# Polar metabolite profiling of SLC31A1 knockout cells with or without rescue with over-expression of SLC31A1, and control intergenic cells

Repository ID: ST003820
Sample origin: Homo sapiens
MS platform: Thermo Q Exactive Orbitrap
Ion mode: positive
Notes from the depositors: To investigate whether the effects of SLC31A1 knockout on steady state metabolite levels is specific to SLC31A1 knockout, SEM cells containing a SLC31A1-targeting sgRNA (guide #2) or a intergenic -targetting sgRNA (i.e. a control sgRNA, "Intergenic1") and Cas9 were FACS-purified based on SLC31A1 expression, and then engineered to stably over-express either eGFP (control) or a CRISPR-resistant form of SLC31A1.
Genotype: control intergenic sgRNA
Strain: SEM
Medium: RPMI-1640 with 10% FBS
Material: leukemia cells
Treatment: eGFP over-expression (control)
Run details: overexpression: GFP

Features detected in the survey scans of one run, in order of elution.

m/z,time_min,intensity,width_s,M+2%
190.071,7.76,4.5e5,19,-
201.051,7.76,3.1e5,34,-
115.050,7.76,2.4e5,16,-
133.061,7.76,2.3e5,26,-
235.129,7.76,2.0e5,26,-
303.099,7.76,1.9e5,8,-
124.039,7.76,1.5e5,18,-
189.078,7.79,8.8e5,13,-
190.084,7.79,7.4e5,16,-
156.065,7.79,4.4e5,30,-
267.064,7.79,3.5e5,16,-
191.111,7.79,2.8e5,43,-
162.118,7.79,2.5e5,16,-
194.066,7.79,1.8e5,22,-
100.039,7.82,1.6e5,42,-
172.133,7.84,1.9e6,137,-
235.913,7.84,5.5e5,51,-
331.161,7.84,1.9e5,27,-
162.105,7.87,4.0e5,13,-
103.955,7.87,2.3e5,58,-
273.253,7.87,1.9e5,50,-
163.110,7.87,1.8e5,16,-
101.071,7.90,4.4e5,38,-
116.066,7.90,4.3e5,14,-
160.097,7.90,2.6e5,35,-
120.081,7.90,1.7e5,32,-
146.122,7.90,1.6e5,13,-
130.050,7.92,1.9e6,29,-
170.081,7.92,2.8e5,27,-
146.124,7.92,2.7e5,13,-
301.151,7.92,2.2e5,14,-
269.099,7.92,1.9e5,58,-
186.149,7.92,1.9e5,50,-
182.048,7.92,1.8e5,22,-
250.178,7.92,1.5e5,22,-
200.067,7.92,1.5e5,26,-
760.585,7.95,2.6e6,6,9
170.129,7.95,2.5e6,19,-
440.943,7.95,2.2e6,6,-
176.092,7.95,2.1e6,29,-
161.092,7.95,1.7e6,26,-
104.107,7.95,1.7e6,6,-
159.076,7.95,1.5e6,10,-
184.073,7.95,1.5e6,8,-
154.097,7.95,1.5e6,10,-
188.092,7.95,1.4e6,10,-
144.102,7.95,1.4e6,18,-
786.601,7.95,1.4e6,6,-
113.071,7.95,1.3e6,6,-
73.076,7.95,1.2e6,13,-
140.082,7.95,1.2e6,8,-
158.117,7.95,1.2e6,8,-
136.087,7.95,1.2e6,6,-
151.098,7.95,1.0e6,6,-
137.082,7.95,1.0e6,6,-
126.102,7.95,1.0e6,6,-
166.097,7.95,9.8e5,56,-
185.092,7.95,9.2e5,8,-
237.196,7.95,9.1e5,6,-
125.107,7.95,8.8e5,10,-
163.098,7.95,8.2e5,6,-
732.554,7.95,8.1e5,6,-
127.087,7.95,8.1e5,6,-
131.081,7.95,7.3e5,11,-
134.081,7.95,7.2e5,21,-
204.123,7.95,7.0e5,10,-
110.071,7.95,6.9e5,14,-
126.066,7.95,6.5e5,21,-
97.076,7.95,6.3e5,10,-
230.186,7.95,6.3e5,6,-
148.087,7.95,6.2e5,6,-
122.071,7.95,6.2e5,11,-
215.103,7.95,6.1e5,8,-
165.113,7.95,6.1e5,6,-
125.082,7.95,5.9e5,6,-
198.043,7.95,5.9e5,50,-
138.066,7.95,5.8e5,10,-
207.124,7.95,5.7e5,53,-
179.093,7.95,5.6e5,10,-
193.108,7.95,5.6e5,8,-
290.269,7.95,5.4e5,16,-
187.108,7.95,5.4e5,8,-
352.321,7.95,5.4e5,32,-
152.082,7.95,5.3e5,21,-
184.108,7.95,5.3e5,8,-
167.093,7.95,5.3e5,10,-
149.082,7.95,5.1e5,6,-
123.066,7.95,5.1e5,10,-
138.102,7.95,5.0e5,6,-
230.113,7.95,4.9e5,40,-
261.145,7.95,4.8e5,16,-
153.102,7.95,4.8e5,8,-
139.086,7.95,4.7e5,10,-
177.113,7.95,4.7e5,6,-
758.570,7.95,4.7e5,10,-
175.098,7.95,4.6e5,8,-
139.098,7.95,4.3e5,10,-
200.103,7.95,4.3e5,27,-
130.097,7.95,4.3e5,10,-
220.119,7.95,4.2e5,8,-
160.133,7.95,4.0e5,21,-
233.113,7.95,3.9e5,29,-
162.107,7.95,3.9e5,10,-
142.097,7.95,3.8e5,8,-
129.102,7.95,3.7e5,18,-
810.600,7.95,3.7e5,8,-
107.060,7.95,3.6e5,10,-
226.118,7.95,3.5e5,22,-
354.337,7.95,3.5e5,48,-
703.575,7.95,3.4e5,18,-
114.066,7.95,3.3e5,11,-
243.097,7.95,3.3e5,35,-
211.108,7.95,3.3e5,11,-
109.076,7.95,3.2e5,11,-
164.082,7.95,3.1e5,16,-
208.107,7.95,3.0e5,11,-
115.087,7.95,2.9e5,10,-
198.124,7.95,2.9e5,10,-
242.113,7.95,2.9e5,16,-
230.139,7.95,2.8e5,46,-
214.118,7.95,2.7e5,37,-
195.088,7.95,2.7e5,18,-
438.379,7.95,2.7e5,32,-
243.134,7.95,2.7e5,8,-
244.118,7.95,2.5e5,24,-
217.107,7.95,2.5e5,81,-
155.118,7.95,2.3e5,58,-
159.113,7.95,2.3e5,11,-
243.207,7.95,2.2e5,67,-
140.107,7.95,2.1e5,37,-
246.134,7.95,2.1e5,14,-
131.118,7.95,2.0e5,42,-
151.086,7.95,2.0e5,37,-
663.453,7.95,2.0e5,34,-
231.124,7.95,2.0e5,19,-
230.102,7.95,1.9e5,24,-
274.103,7.95,1.8e5,16,-
225.123,7.95,1.7e5,59,-
240.098,7.95,1.7e5,13,-
212.084,7.95,1.6e5,11,-
89.035,7.98,1.5e6,14,-
158.081,7.98,8.0e5,61,-
324.029,7.98,1.7e5,16,-
251.988,7.98,1.6e5,27,-
230.027,8.00,8.4e5,30,-
236.014,8.00,8.3e5,34,-
417.209,8.00,3.6e5,14,-
233.915,8.03,6.2e5,54,-
147.022,8.03,4.3e5,35,-
277.089,8.06,1.4e6,14,-
156.102,8.06,1.1e6,18,-
810.134,8.06,1.1e6,16,-
213.123,8.06,9.9e5,48,-
177.087,8.06,4.7e5,42,-
261.121,8.06,4.3e5,46,-
112.076,8.06,4.1e5,22,-
274.187,8.06,3.4e5,18,-
105.066,8.06,2.4e5,18,-
135.076,8.06,2.4e5,37,-
141.029,8.06,2.0e5,26,-
177.095,8.06,1.8e5,22,-
273.108,8.06,1.6e5,16,-
183.076,8.08,5.3e5,29,-
255.097,8.08,3.6e5,19,-
380.149,8.08,3.5e5,11,-
214.082,8.08,3.0e5,59,-
195.038,8.08,2.0e5,16,-
218.114,8.08,1.9e5,27,-
272.125,8.11,1.7e5,22,-
385.129,8.14,2.5e6,21,-
148.097,8.14,1.6e6,21,-
188.103,8.14,3.6e5,24,-
229.082,8.16,1.0e6,30,-
130.086,8.16,4.0e5,21,-
248.124,8.16,3.8e5,18,-
227.063,8.16,3.3e5,14,-
205.082,8.19,2.3e6,24,-
156.991,8.19,3.2e5,56,-
184.144,8.19,2.5e5,27,-
316.114,8.19,1.8e5,14,-
164.067,8.22,7.7e5,61,-
212.103,8.22,4.3e5,18,-
233.149,8.22,3.2e5,27,-
244.129,8.25,1.6e6,14,-
123.040,8.25,1.2e6,69,-
161.056,8.25,8.9e5,13,-
222.097,8.25,4.4e5,14,-
106.082,8.25,3.9e5,10,-
221.113,8.25,3.4e5,45,-
276.066,8.25,2.9e5,11,-
141.138,8.25,2.6e5,80,-
202.082,8.25,2.2e5,34,-
306.129,8.27,8.5e5,18,-
355.234,8.27,3.4e5,19,-
247.079,8.27,3.1e5,11,-
186.087,8.27,3.0e5,56,-
166.046,8.27,2.3e5,10,-
174.063,8.30,1.3e6,14,-
75.026,8.30,2.6e5,10,-
171.070,8.30,2.1e5,14,-
246.181,8.30,2.0e5,14,-
78.036,8.30,1.8e5,10,-
415.211,8.30,1.7e5,16,-
154.043,8.32,2.6e6,13,-
90.055,8.32,1.9e6,42,-
162.076,8.32,1.9e6,37,-
171.064,8.32,1.4e6,13,-
236.150,8.32,1.4e6,14,-
188.035,8.32,8.0e5,11,-
194.049,8.32,6.6e5,11,-
209.003,8.32,4.3e5,24,-
74.024,8.32,3.9e5,13,-
303.137,8.32,3.4e5,30,-
77.027,8.32,3.3e5,13,-
287.135,8.32,2.9e5,14,-
167.053,8.32,2.8e5,18,-
317.145,8.32,2.2e5,11,-
174.071,8.32,2.1e5,10,-
438.379,8.32,1.7e5,16,-
304.102,8.32,1.5e5,6,-
156.039,8.32,1.5e5,8,-
113.107,8.35,2.5e6,61,-
123.055,8.35,1.4e6,21,-
247.129,8.35,1.2e6,14,-
184.064,8.35,7.1e5,14,-
231.145,8.35,6.8e5,16,-
241.082,8.35,6.6e5,16,-
242.077,8.35,6.1e5,29,-
168.138,8.35,5.5e5,75,-
243.109,8.35,4.6e5,18,-
106.090,8.35,3.8e5,16,-
106.089,8.35,3.3e5,16,-
431.384,8.35,2.8e5,62,-
107.065,8.35,2.3e5,11,-
100.076,8.35,2.3e5,78,-
173.065,8.35,2.2e5,29,-
471.293,8.35,1.9e5,13,-
106.091,8.35,1.8e5,14,-
384.150,8.35,1.7e5,16,-
172.073,8.35,1.7e5,10,-
106.115,8.35,1.5e5,10,-
307.040,8.38,1.7e6,10,-
211.071,8.38,1.5e6,18,-
167.081,8.38,1.0e6,18,-
140.070,8.38,7.1e5,11,-
203.055,8.38,6.9e5,10,-
284.197,8.38,5.5e5,62,-
224.113,8.38,5.5e5,13,-
279.118,8.38,5.3e5,18,-
109.040,8.38,5.0e5,18,-
306.043,8.38,4.0e5,10,-
229.062,8.38,3.5e5,10,-
197.092,8.38,3.3e5,19,-
247.030,8.38,3.2e5,11,-
181.059,8.38,3.1e5,16,-
329.022,8.38,2.5e5,8,-
125.038,8.38,2.0e5,54,-
186.076,8.40,1.4e6,13,101
149.034,8.40,5.0e5,14,-
107.083,8.40,2.7e5,19,-
202.989,8.40,2.1e5,13,-
139.050,8.43,1.7e6,22,-
121.040,8.43,1.4e6,13,-
168.077,8.43,9.7e5,35,-
203.076,8.43,8.1e5,19,-
361.208,8.43,6.4e5,16,-
406.132,8.43,4.0e5,29,-
291.021,8.43,2.6e5,8,-
241.022,8.43,2.6e5,10,-
377.112,8.43,2.1e5,37,-
184.181,8.43,1.9e5,67,-
116.107,8.43,1.6e5,62,-
169.061,8.46,1.3e6,16,-
180.087,8.46,1.1e6,14,-
214.071,8.46,9.7e5,14,-
292.115,8.46,9.1e5,11,-
245.113,8.46,7.5e5,21,-
173.021,8.46,7.5e5,10,-
216.050,8.46,7.1e5,14,-
98.984,8.46,5.2e5,11,-
151.050,8.46,4.0e5,13,-
472.240,8.46,3.5e5,14,-
186.053,8.46,2.9e5,13,-
140.011,8.46,2.5e5,10,-
413.126,8.46,2.3e5,10,-
306.014,8.48,2.1e6,14,46
203.056,8.48,8.6e5,19,-
204.063,8.48,7.1e5,19,-
150.076,8.48,7.1e5,17,-
206.102,8.48,6.3e5,16,-
666.132,8.48,5.5e5,16,-
203.079,8.48,4.3e5,13,-
170.165,8.48,4.0e5,30,-
248.143,8.48,3.7e5,14,-
285.014,8.48,3.7e5,8,-
178.123,8.48,3.3e5,73,-
350.121,8.48,2.4e5,8,-
391.128,8.48,2.3e5,26,-
133.069,8.48,2.2e5,10,-
323.033,8.48,2.1e5,14,-
203.144,8.48,1.9e5,11,-
252.159,8.48,1.9e5,46,-
347.089,8.51,1.4e6,13,-
199.071,8.51,6.5e5,14,-
203.058,8.51,5.8e5,14,-
211.019,8.51,5.4e5,10,-
346.093,8.51,3.8e5,10,-
181.008,8.51,3.7e5,11,-
356.136,8.51,3.6e5,8,-
140.126,8.51,3.4e5,21,-
256.093,8.51,3.1e5,32,-
413.063,8.51,3.0e5,6,-
183.040,8.51,2.0e5,14,-
165.051,8.51,1.9e5,8,-
428.276,8.51,1.8e5,50,-
142.050,8.54,2.3e6,19,-
326.125,8.54,9.1e5,11,-
174.087,8.54,9.0e5,16,-
245.993,8.54,8.7e5,8,-
275.087,8.54,7.4e5,13,-
183.098,8.54,7.0e5,13,-
333.060,8.54,6.4e5,10,-
259.092,8.54,5.9e5,16,-
786.601,8.54,5.2e5,19,-
325.031,8.54,5.1e5,8,-
302.053,8.54,4.9e5,10,-
332.075,8.54,4.3e5,10,-
182.033,8.54,3.1e5,21,-
143.038,8.54,3.1e5,8,-
212.164,8.54,2.9e5,69,-
406.027,8.54,2.7e5,10,-
208.072,8.54,2.7e5,19,-
349.034,8.54,2.5e5,6,-
377.100,8.54,2.5e5,11,-
325.129,8.54,2.4e5,8,-
352.090,8.54,2.2e5,10,-
276.119,8.54,2.1e5,21,-
758.569,8.54,1.9e5,14,-
303.049,8.56,2.1e6,10,-
207.097,8.56,1.8e6,17,-
328.104,8.56,1.0e6,11,-
107.024,8.56,9.3e5,10,-
319.023,8.56,9.0e5,10,-
174.076,8.56,8.0e5,35,-
228.098,8.56,6.7e5,22,-
260.197,8.56,5.6e5,17,-
144.042,8.56,5.3e5,8,-
407.023,8.56,5.2e5,13,-
274.050,8.56,4.9e5,11,-
247.992,8.56,4.0e5,6,-
143.050,8.56,3.9e5,6,-
172.097,8.56,1.7e5,11,-
193.159,8.56,1.7e5,67,-
231.061,8.56,1.5e5,14,-
235.092,8.59,2.5e6,11,-
130.050,8.59,2.5e6,14,-
234.077,8.59,2.2e6,10,-
172.060,8.59,2.1e6,17,-
226.082,8.59,2.1e6,10,-
175.071,8.59,1.8e6,22,-
148.097,8.59,1.8e6,11,-
401.214,8.59,1.7e6,11,-
322.107,8.59,1.7e6,8,-
227.102,8.59,1.5e6,21,-
134.081,8.59,1.5e6,11,-
231.097,8.59,1.3e6,16,-
288.084,8.59,1.3e6,13,-
148.050,8.59,1.3e6,8,-
146.081,8.59,1.3e6,16,-
245.077,8.59,1.2e6,13,-
297.098,8.59,1.2e6,10,-
171.040,8.59,1.2e6,10,-
194.102,8.59,1.2e6,19,-
247.092,8.59,1.0e6,21,-
147.076,8.59,9.5e5,14,-
127.050,8.59,9.5e5,21,-
158.165,8.59,9.0e5,64,-
220.081,8.59,9.0e5,24,-
246.108,8.59,8.3e5,13,-
216.098,8.59,8.2e5,11,-
563.111,8.59,8.1e5,11,-
226.180,8.59,7.9e5,69,-
118.065,8.59,7.8e5,17,-
216.087,8.59,7.6e5,10,-
232.081,8.59,7.2e5,17,-
261.072,8.59,6.5e5,11,-
250.051,8.59,6.4e5,11,-
229.118,8.59,5.9e5,41,-
131.118,8.59,5.6e5,13,-
236.113,8.59,5.5e5,8,-
287.068,8.59,5.4e5,6,-
331.044,8.59,5.3e5,10,-
373.208,8.59,4.7e5,11,-
149.023,8.59,4.7e5,107,-
789.620,8.59,4.6e5,14,-
115.075,8.59,4.6e5,14,-
354.039,8.59,4.6e5,10,-
213.094,8.59,4.5e5,11,-
250.092,8.59,4.4e5,16,-
330.130,8.59,4.4e5,13,-
